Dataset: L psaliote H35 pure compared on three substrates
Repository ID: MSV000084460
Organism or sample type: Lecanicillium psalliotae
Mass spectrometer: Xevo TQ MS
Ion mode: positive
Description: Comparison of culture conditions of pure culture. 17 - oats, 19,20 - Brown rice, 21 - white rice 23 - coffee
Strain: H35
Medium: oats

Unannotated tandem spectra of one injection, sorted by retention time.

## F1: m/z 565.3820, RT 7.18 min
| m/z | rel. int. |
|---|---|
| 184.167 | 100 |
| 366.363 | 27 |
| 367.802 | 23 |
| 435.304 | 49 |
| 503.312 | 22 |
| 547.364 | 88 |

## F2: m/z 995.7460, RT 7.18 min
| m/z | rel. int. |
|---|---|
| 371.940 | 30 |
| 371.989 | 21 |
| 699.353 | 100 |
| 833.541 | 83 |

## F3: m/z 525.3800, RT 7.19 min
| m/z | rel. int. |
|---|---|
| 141.066 | 38 |
| 170.150 | 38 |
| 171.156 | 26 |
| 177.116 | 40 |
| 184.167 | 93 |
| 261.121 | 46 |
| 286.246 | 64 |
| 394.380 | 68 |
| 423.301 | 25 |
| 478.483 | 48 |
| 496.483 | 100 |
| 497.487 | 77 |
| 508.315 | 37 |
| 523.588 | 72 |

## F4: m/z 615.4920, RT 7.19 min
| m/z | rel. int. |
|---|---|
| 81.070 | 3 |
| 165.134 | 10 |
| 256.172 | 7 |
| 289.029 | 7 |
| 319.226 | 18 |
| 320.233 | 10 |
| 340.215 | 4 |
| 349.260 | 5 |
| 597.449 | 100 |
| 598.448 | 44 |
| 599.453 | 17 |
| 600.412 | 7 |
| 600.465 | 13 |
| 601.455 | 7 |

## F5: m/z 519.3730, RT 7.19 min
| m/z | rel. int. |
|---|---|
| 91.050 | 26 |
| 398.295 | 30 |
| 449.253 | 33 |
| 479.272 | 45 |
| 479.313 | 39 |
| 479.353 | 47 |
| 480.276 | 27 |
| 480.310 | 20 |
| 480.994 | 24 |
| 481.333 | 31 |
| 481.353 | 28 |
| 481.370 | 28 |
| 487.331 | 76 |
| 519.376 | 100 |

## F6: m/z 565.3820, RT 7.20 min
| m/z | rel. int. |
|---|---|
| 170.156 | 86 |
| 523.595 | 100 |

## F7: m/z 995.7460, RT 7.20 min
| m/z | rel. int. |
|---|---|
| 537.305 | 33 |
| 540.365 | 47 |
| 596.487 | 91 |
| 699.342 | 100 |
| 699.376 | 71 |
| 700.343 | 43 |
| 715.361 | 37 |
| 857.467 | 57 |
| 920.662 | 45 |
| 993.654 | 37 |
| 995.733 | 52 |

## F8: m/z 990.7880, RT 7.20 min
| m/z | rel. int. |
|---|---|
| 81.072 | 11 |
| 109.100 | 9 |
| 131.087 | 12 |
| 133.105 | 10 |
| 135.111 | 10 |
| 161.134 | 22 |
| 243.210 | 31 |
| 244.208 | 10 |
| 261.220 | 100 |
| 279.229 | 32 |
| 279.246 | 9 |
| 353.264 | 17 |
| 533.412 | 9 |
| 631.486 | 17 |

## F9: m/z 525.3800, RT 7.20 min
| m/z | rel. int. |
|---|---|
| 261.125 | 25 |
| 357.181 | 19 |
| 394.385 | 17 |
| 483.299 | 13 |
| 485.282 | 28 |
| 485.317 | 12 |
| 485.343 | 12 |
| 487.334 | 10 |
| 496.460 | 20 |
| 496.481 | 20 |
| 497.480 | 11 |
| 497.498 | 10 |
| 507.309 | 18 |
| 525.379 | 100 |

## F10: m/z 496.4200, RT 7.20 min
| m/z | rel. int. |
|---|---|
| 89.060 | 25 |
| 191.108 | 23 |
| 220.109 | 24 |
| 235.063 | 37 |
| 397.243 | 28 |
| 427.133 | 36 |
| 438.311 | 27 |
| 452.288 | 31 |
| 455.303 | 81 |
| 456.316 | 27 |
| 457.274 | 31 |
| 457.325 | 100 |
| 458.293 | 20 |
| 480.302 | 25 |

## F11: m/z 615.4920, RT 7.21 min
| m/z | rel. int. |
|---|---|
| 319.223 | 6 |
| 320.228 | 3 |
| 597.447 | 100 |
| 597.516 | 2 |
| 598.450 | 34 |
| 599.454 | 6 |
| 600.454 | 3 |

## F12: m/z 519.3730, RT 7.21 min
| m/z | rel. int. |
|---|---|
| 209.116 | 11 |
| 241.154 | 11 |
| 477.296 | 15 |
| 478.292 | 11 |
| 479.267 | 19 |
| 479.305 | 67 |
| 479.349 | 73 |
| 480.314 | 14 |
| 480.345 | 40 |
| 481.330 | 58 |
| 481.363 | 100 |
| 481.476 | 11 |
| 482.331 | 19 |
| 504.404 | 12 |

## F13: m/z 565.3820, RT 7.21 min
| m/z | rel. int. |
|---|---|
| 184.170 | 100 |
| 435.297 | 72 |
| 441.800 | 67 |
| 547.363 | 61 |

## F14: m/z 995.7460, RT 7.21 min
| m/z | rel. int. |
|---|---|
| 643.290 | 43 |
| 695.386 | 28 |
| 699.357 | 100 |
| 715.359 | 86 |
| 814.472 | 27 |

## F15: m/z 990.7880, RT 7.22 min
| m/z | rel. int. |
|---|---|
| 121.106 | 43 |
| 137.130 | 100 |
| 161.133 | 41 |
| 261.213 | 83 |
| 279.226 | 64 |
| 297.242 | 90 |
| 321.248 | 70 |
| 340.288 | 53 |
| 353.257 | 41 |
| 435.176 | 43 |
| 435.339 | 61 |
| 435.355 | 44 |
| 631.501 | 69 |
| 866.494 | 48 |

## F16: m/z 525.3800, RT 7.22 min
| m/z | rel. int. |
|---|---|
| 212.091 | 17 |
| 227.123 | 21 |
| 335.200 | 16 |
| 412.389 | 17 |
| 483.344 | 39 |
| 485.318 | 19 |
| 485.343 | 21 |
| 485.365 | 22 |
| 486.359 | 29 |
| 487.215 | 19 |
| 487.246 | 25 |
| 487.327 | 23 |
| 493.290 | 31 |
| 525.386 | 100 |

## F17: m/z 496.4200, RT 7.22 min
| m/z | rel. int. |
|---|---|
| 170.154 | 18 |
| 191.035 | 17 |
| 203.121 | 15 |
| 226.143 | 20 |
| 283.173 | 18 |
| 369.238 | 26 |
| 370.238 | 20 |
| 439.247 | 27 |
| 455.273 | 17 |
| 455.311 | 100 |
| 456.317 | 15 |
| 457.302 | 18 |
| 457.323 | 78 |
| 458.331 | 20 |

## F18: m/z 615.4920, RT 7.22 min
| m/z | rel. int. |
|---|---|
| 319.226 | 6 |
| 596.435 | 2 |
| 597.448 | 100 |
| 598.450 | 37 |
| 599.456 | 7 |

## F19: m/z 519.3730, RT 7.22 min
| m/z | rel. int. |
|---|---|
| 83.015 | 24 |
| 189.083 | 17 |
| 211.097 | 50 |
| 313.269 | 38 |
| 477.290 | 23 |
| 477.308 | 19 |
| 479.307 | 27 |
| 479.320 | 41 |
| 479.345 | 100 |
| 480.346 | 17 |
| 481.320 | 51 |
| 481.342 | 44 |
| 481.363 | 79 |
| 487.319 | 17 |

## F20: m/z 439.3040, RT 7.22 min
| m/z | rel. int. |
|---|---|
| 165.084 | 28 |
| 165.099 | 20 |
| 166.092 | 22 |
| 191.102 | 18 |
| 203.104 | 56 |
| 203.119 | 29 |
| 205.125 | 23 |
| 229.124 | 26 |
| 243.135 | 22 |
| 313.215 | 21 |
| 315.158 | 18 |
| 357.148 | 100 |
| 401.303 | 40 |
| 424.319 | 20 |

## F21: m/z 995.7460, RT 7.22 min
| m/z | rel. int. |
|---|---|
| 229.152 | 81 |
| 323.145 | 48 |
| 522.604 | 31 |
| 558.520 | 27 |
| 643.311 | 29 |
| 682.354 | 32 |
| 699.333 | 30 |
| 699.356 | 100 |
| 715.314 | 37 |
| 715.338 | 67 |
| 907.501 | 73 |
| 908.474 | 31 |
| 977.544 | 38 |
| 995.741 | 32 |

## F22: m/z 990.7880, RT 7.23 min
| m/z | rel. int. |
|---|---|
| 95.085 | 65 |
| 119.088 | 41 |
| 121.100 | 38 |
| 164.148 | 76 |
| 243.202 | 100 |
| 261.211 | 49 |
| 261.230 | 41 |
| 338.262 | 39 |
| 616.491 | 54 |
| 627.406 | 56 |
| 691.369 | 74 |
| 708.290 | 57 |
| 726.409 | 60 |
| 907.083 | 66 |

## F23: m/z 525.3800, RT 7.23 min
| m/z | rel. int. |
|---|---|
| 212.103 | 19 |
| 247.129 | 18 |
| 335.222 | 23 |
| 394.370 | 17 |
| 395.383 | 22 |
| 485.293 | 21 |
| 485.317 | 18 |
| 485.362 | 31 |
| 486.257 | 18 |
| 486.369 | 25 |
| 487.232 | 100 |
| 495.299 | 30 |
| 496.485 | 53 |
| 523.593 | 37 |

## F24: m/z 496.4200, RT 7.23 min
| m/z | rel. int. |
|---|---|
| 183.058 | 9 |
| 302.136 | 10 |
| 344.396 | 14 |
| 367.286 | 8 |
| 369.242 | 100 |
| 370.236 | 21 |
| 397.276 | 17 |
| 455.291 | 10 |
| 455.314 | 46 |
| 456.351 | 10 |
| 457.317 | 13 |
| 459.255 | 9 |
| 459.286 | 17 |
| 477.289 | 16 |

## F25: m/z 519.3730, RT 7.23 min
| m/z | rel. int. |
|---|---|
| 209.077 | 34 |
| 211.094 | 23 |
| 265.101 | 23 |
| 313.265 | 21 |
| 479.281 | 24 |
| 479.309 | 64 |
| 479.349 | 59 |
| 480.312 | 37 |
| 480.351 | 63 |
| 481.282 | 61 |
| 481.322 | 100 |
| 481.341 | 52 |
| 481.368 | 29 |
| 502.312 | 25 |

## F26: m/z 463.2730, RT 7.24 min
| m/z | rel. int. |
|---|---|
| 355.223 | 100 |
| 356.213 | 6 |
| 356.230 | 9 |
| 385.178 | 8 |

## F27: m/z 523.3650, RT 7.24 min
| m/z | rel. int. |
|---|---|
| 211.094 | 53 |
| 313.278 | 28 |
| 463.297 | 46 |
| 463.324 | 24 |
| 464.340 | 21 |
| 481.283 | 100 |
| 481.359 | 23 |
| 481.377 | 34 |
| 482.288 | 30 |
| 483.308 | 37 |
| 484.315 | 26 |
| 485.297 | 27 |
| 485.355 | 22 |
| 493.276 | 50 |

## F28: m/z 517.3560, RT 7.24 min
| m/z | rel. int. |
|---|---|
| 267.112 | 1 |
| 337.276 | 1 |
| 423.210 | 1 |
| 476.331 | 1 |
| 477.296 | 5 |
| 477.334 | 1 |
| 478.267 | 1 |
| 478.301 | 1 |
| 478.330 | 2 |
| 479.315 | 3 |
| 479.353 | 1 |
| 502.326 | 1 |
| 509.193 | 1 |
| 517.349 | 100 |

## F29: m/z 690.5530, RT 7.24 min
| m/z | rel. int. |
|---|---|
| 184.074 | 14 |
| 337.271 | 9 |
| 353.227 | 100 |
| 354.235 | 25 |
| 401.493 | 13 |
| 409.255 | 65 |
| 410.254 | 11 |
| 506.353 | 17 |
| 630.344 | 15 |
| 631.342 | 10 |
| 671.336 | 9 |
| 688.488 | 15 |

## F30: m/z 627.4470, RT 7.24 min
| m/z | rel. int. |
|---|---|
| 291.153 | 12 |
| 333.202 | 12 |
| 349.195 | 49 |
| 351.203 | 28 |
| 351.223 | 57 |
| 352.214 | 21 |
| 462.284 | 12 |
| 469.329 | 48 |
| 539.357 | 18 |
| 587.334 | 17 |
| 609.409 | 100 |
| 610.421 | 22 |
| 611.444 | 16 |
| 611.472 | 12 |

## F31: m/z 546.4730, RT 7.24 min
| m/z | rel. int. |
|---|---|
| 209.082 | 100 |
| 381.043 | 55 |
| 416.372 | 44 |
| 463.096 | 49 |
| 465.108 | 63 |
| 489.351 | 72 |
| 505.285 | 51 |
| 505.395 | 36 |
| 507.309 | 47 |
| 529.556 | 35 |

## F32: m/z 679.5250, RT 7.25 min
| m/z | rel. int. |
|---|---|
| 367.207 | 63 |
| 401.194 | 58 |
| 423.232 | 100 |
| 507.362 | 37 |
| 637.424 | 65 |

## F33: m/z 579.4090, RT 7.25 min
| m/z | rel. int. |
|---|---|
| 175.113 | 36 |
| 281.183 | 30 |
| 282.282 | 100 |
| 478.303 | 30 |
| 481.316 | 37 |
| 492.270 | 32 |
| 534.383 | 32 |
| 537.318 | 41 |
| 538.324 | 43 |
| 538.365 | 32 |
| 539.372 | 39 |
| 541.268 | 30 |
| 541.348 | 61 |
| 563.353 | 39 |

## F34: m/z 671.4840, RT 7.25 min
| m/z | rel. int. |
|---|---|
| 377.154 | 37 |
| 395.247 | 36 |
| 515.334 | 63 |
| 568.359 | 42 |
| 591.359 | 100 |
| 610.424 | 47 |
| 611.426 | 44 |
| 613.441 | 36 |
| 629.352 | 97 |
| 631.333 | 36 |
| 633.426 | 46 |
| 638.391 | 42 |
| 656.409 | 64 |
| 669.893 | 78 |

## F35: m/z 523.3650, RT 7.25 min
| m/z | rel. int. |
|---|---|
| 326.299 | 2 |
| 336.310 | 1 |
| 394.384 | 4 |
| 412.389 | 2 |
| 481.282 | 48 |
| 482.287 | 18 |
| 482.336 | 2 |
| 483.294 | 3 |
| 483.350 | 2 |
| 485.316 | 1 |
| 496.481 | 5 |
| 497.489 | 2 |
| 506.459 | 3 |
| 523.358 | 100 |

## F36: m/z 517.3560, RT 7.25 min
| m/z | rel. int. |
|---|---|
| 209.110 | 2 |
| 210.118 | 6 |
| 241.141 | 14 |
| 268.252 | 2 |
| 323.181 | 2 |
| 333.248 | 2 |
| 445.270 | 5 |
| 477.296 | 82 |
| 478.298 | 27 |
| 479.278 | 4 |
| 479.299 | 6 |
| 479.323 | 6 |
| 517.354 | 100 |

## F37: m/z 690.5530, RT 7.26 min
| m/z | rel. int. |
|---|---|
| 353.228 | 100 |
| 354.232 | 11 |
| 355.240 | 8 |
| 409.258 | 46 |
| 410.258 | 14 |

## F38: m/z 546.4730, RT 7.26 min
| m/z | rel. int. |
|---|---|
| 95.089 | 51 |
| 189.093 | 43 |
| 407.183 | 58 |
| 463.094 | 43 |
| 465.087 | 88 |
| 505.425 | 100 |
| 507.311 | 50 |
| 508.255 | 63 |

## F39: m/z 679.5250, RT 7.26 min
| m/z | rel. int. |
|---|---|
| 135.047 | 75 |
| 225.074 | 55 |
| 241.102 | 55 |
| 308.260 | 39 |
| 367.188 | 42 |
| 437.184 | 36 |
| 480.289 | 36 |
| 505.342 | 84 |
| 526.331 | 49 |
| 536.245 | 42 |
| 643.306 | 36 |
| 645.428 | 100 |
| 645.472 | 44 |
| 663.126 | 61 |

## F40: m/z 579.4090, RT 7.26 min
| m/z | rel. int. |
|---|---|
| 198.187 | 8 |
| 252.170 | 8 |
| 353.268 | 15 |
| 405.115 | 18 |
| 496.320 | 9 |
| 537.308 | 100 |
| 538.310 | 44 |
| 538.340 | 11 |
| 539.318 | 8 |
| 540.337 | 10 |
| 541.463 | 9 |
| 561.383 | 10 |
| 564.398 | 30 |
| 564.489 | 9 |

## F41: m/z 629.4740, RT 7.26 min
| m/z | rel. int. |
|---|---|
| 319.227 | 44 |
| 335.218 | 65 |
| 337.279 | 26 |
| 351.218 | 100 |
| 352.212 | 30 |
| 353.214 | 25 |
| 353.226 | 56 |
| 399.317 | 30 |
| 469.316 | 26 |
| 515.399 | 26 |
| 517.393 | 27 |
| 611.417 | 27 |
| 612.475 | 36 |
| 613.481 | 64 |

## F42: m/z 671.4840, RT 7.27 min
| m/z | rel. int. |
|---|---|
| 93.071 | 46 |
| 184.073 | 100 |
| 253.092 | 60 |
| 319.216 | 52 |
| 320.257 | 39 |
| 335.207 | 44 |
| 371.212 | 58 |
| 414.291 | 45 |
| 499.360 | 54 |
| 502.416 | 89 |
| 508.401 | 69 |
| 529.340 | 62 |
| 609.411 | 39 |
| 629.368 | 41 |

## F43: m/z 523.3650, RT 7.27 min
| m/z | rel. int. |
|---|---|
| 211.092 | 1 |
| 267.119 | 1 |
| 463.299 | 1 |
| 465.299 | 1 |
| 481.274 | 4 |
| 481.301 | 3 |
| 482.289 | 5 |
| 483.292 | 1 |
| 483.355 | 1 |
| 496.474 | 1 |
| 523.359 | 100 |

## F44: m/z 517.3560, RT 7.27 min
| m/z | rel. int. |
|---|---|
| 445.275 | 2 |
| 477.295 | 100 |
| 478.299 | 27 |
| 479.307 | 4 |
| 517.353 | 17 |

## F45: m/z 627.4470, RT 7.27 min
| m/z | rel. int. |
|---|---|
| 139.112 | 40 |
| 273.184 | 25 |
| 275.209 | 38 |
| 277.199 | 25 |
| 279.234 | 22 |
| 315.193 | 54 |
| 349.201 | 70 |
| 349.227 | 23 |
| 351.211 | 100 |
| 429.317 | 23 |
| 610.412 | 28 |
| 610.439 | 24 |
| 611.434 | 23 |
| 625.416 | 24 |

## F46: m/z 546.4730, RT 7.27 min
| m/z | rel. int. |
|---|---|
| 135.119 | 72 |
| 161.093 | 45 |
| 188.153 | 39 |
| 191.101 | 76 |
| 274.175 | 45 |
| 319.209 | 100 |
| 375.153 | 51 |
| 446.332 | 46 |
| 457.362 | 64 |
| 505.317 | 49 |
| 505.401 | 78 |
| 507.295 | 55 |
| 509.247 | 54 |
| 509.321 | 42 |

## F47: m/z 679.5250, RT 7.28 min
| m/z | rel. int. |
|---|---|
| 97.104 | 70 |
| 109.101 | 86 |
| 201.155 | 46 |
| 227.126 | 74 |
| 264.257 | 91 |
| 336.320 | 47 |
| 367.201 | 75 |
| 416.355 | 71 |
| 423.235 | 100 |
| 575.415 | 64 |
| 645.466 | 51 |
| 645.689 | 92 |
| 661.460 | 51 |
| 677.492 | 75 |

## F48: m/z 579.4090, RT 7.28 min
| m/z | rel. int. |
|---|---|
| 184.174 | 2 |
| 297.226 | 2 |
| 316.279 | 2 |
| 343.243 | 2 |
| 405.344 | 2 |
| 519.264 | 2 |
| 519.357 | 3 |
| 537.308 | 100 |
| 538.310 | 75 |
| 539.268 | 4 |
| 539.314 | 16 |
| 540.338 | 3 |

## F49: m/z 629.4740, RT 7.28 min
| m/z | rel. int. |
|---|---|
| 149.136 | 60 |
| 267.161 | 35 |
| 277.213 | 95 |
| 285.214 | 55 |
| 333.189 | 69 |
| 335.214 | 72 |
| 337.271 | 68 |
| 351.213 | 73 |
| 351.242 | 38 |
| 352.221 | 36 |
| 611.478 | 46 |
| 612.456 | 40 |
| 613.469 | 100 |
| 614.482 | 67 |

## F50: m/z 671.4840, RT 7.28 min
| m/z | rel. int. |
|---|---|
| 184.074 | 14 |
| 283.258 | 16 |
| 411.362 | 16 |
| 467.106 | 15 |
| 477.334 | 11 |
| 481.255 | 13 |
| 532.360 | 9 |
| 553.437 | 7 |
| 557.353 | 19 |
| 619.481 | 9 |
| 626.406 | 8 |
| 635.555 | 7 |
| 653.546 | 7 |
| 671.485 | 100 |

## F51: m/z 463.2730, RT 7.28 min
| m/z | rel. int. |
|---|---|
| 147.082 | 2 |
| 293.064 | 1 |
| 296.287 | 1 |
| 300.236 | 1 |
| 303.166 | 4 |
| 317.883 | 2 |
| 355.226 | 3 |
| 356.238 | 1 |
| 405.268 | 2 |
| 406.465 | 1 |
| 422.338 | 1 |
| 448.303 | 1 |
| 448.334 | 1 |
| 463.276 | 100 |

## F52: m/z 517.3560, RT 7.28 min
| m/z | rel. int. |
|---|---|
| 445.267 | 3 |
| 460.270 | 3 |
| 477.297 | 100 |
| 478.299 | 28 |
| 479.306 | 6 |
| 517.348 | 20 |

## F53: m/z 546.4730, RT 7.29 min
| m/z | rel. int. |
|---|---|
| 209.083 | 39 |
| 211.096 | 91 |
| 213.063 | 33 |
| 255.176 | 35 |
| 267.118 | 42 |
| 339.287 | 100 |
| 359.343 | 30 |
| 464.286 | 36 |
| 494.439 | 35 |
| 507.348 | 37 |
| 508.360 | 48 |
| 529.387 | 44 |
| 529.406 | 35 |
| 544.231 | 30 |

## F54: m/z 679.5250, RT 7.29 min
| m/z | rel. int. |
|---|---|
| 242.281 | 20 |
| 317.247 | 26 |
| 335.222 | 19 |
| 344.197 | 57 |
| 366.211 | 24 |
| 367.210 | 21 |
| 425.262 | 26 |
| 508.377 | 29 |
| 517.419 | 21 |
| 603.903 | 26 |
| 625.552 | 27 |
| 660.896 | 26 |
| 677.348 | 26 |
| 677.460 | 100 |

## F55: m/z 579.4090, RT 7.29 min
| m/z | rel. int. |
|---|---|
| 262.264 | 2 |
| 267.119 | 4 |
| 365.268 | 3 |
| 537.309 | 100 |
| 538.312 | 63 |
| 539.314 | 11 |

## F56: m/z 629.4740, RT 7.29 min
| m/z | rel. int. |
|---|---|
| 237.168 | 42 |
| 277.215 | 62 |
| 319.223 | 33 |
| 333.209 | 34 |
| 335.210 | 34 |
| 337.271 | 51 |
| 349.195 | 59 |
| 351.222 | 100 |
| 377.270 | 54 |
| 458.375 | 33 |
| 498.369 | 36 |
| 611.414 | 65 |
| 612.468 | 54 |
| 613.476 | 88 |

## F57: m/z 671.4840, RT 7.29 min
| m/z | rel. int. |
|---|---|
| 184.072 | 14 |
| 187.146 | 7 |
| 233.136 | 6 |
| 283.261 | 44 |
| 284.266 | 8 |
| 285.183 | 6 |
| 323.309 | 6 |
| 351.244 | 6 |
| 594.454 | 7 |
| 613.430 | 7 |
| 614.392 | 6 |
| 633.411 | 8 |
| 669.479 | 7 |
| 671.489 | 100 |

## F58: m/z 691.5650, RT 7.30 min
| m/z | rel. int. |
|---|---|
| 339.250 | 35 |
| 353.230 | 21 |
| 354.237 | 19 |
| 395.273 | 18 |
| 409.256 | 16 |
| 410.259 | 13 |
| 689.495 | 100 |

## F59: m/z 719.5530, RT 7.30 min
| m/z | rel. int. |
|---|---|
| 718.480 | 1 |
| 718.526 | 1 |
| 719.489 | 100 |
| 719.617 | 1 |

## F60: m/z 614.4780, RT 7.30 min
| m/z | rel. int. |
|---|---|
| 259.206 | 10 |
| 279.120 | 11 |
| 317.210 | 12 |
| 319.229 | 14 |
| 335.218 | 55 |
| 336.222 | 13 |
| 337.232 | 19 |
| 337.272 | 17 |
| 595.436 | 28 |
| 596.438 | 20 |
| 597.447 | 100 |
| 597.494 | 12 |
| 598.449 | 23 |
| 598.498 | 12 |
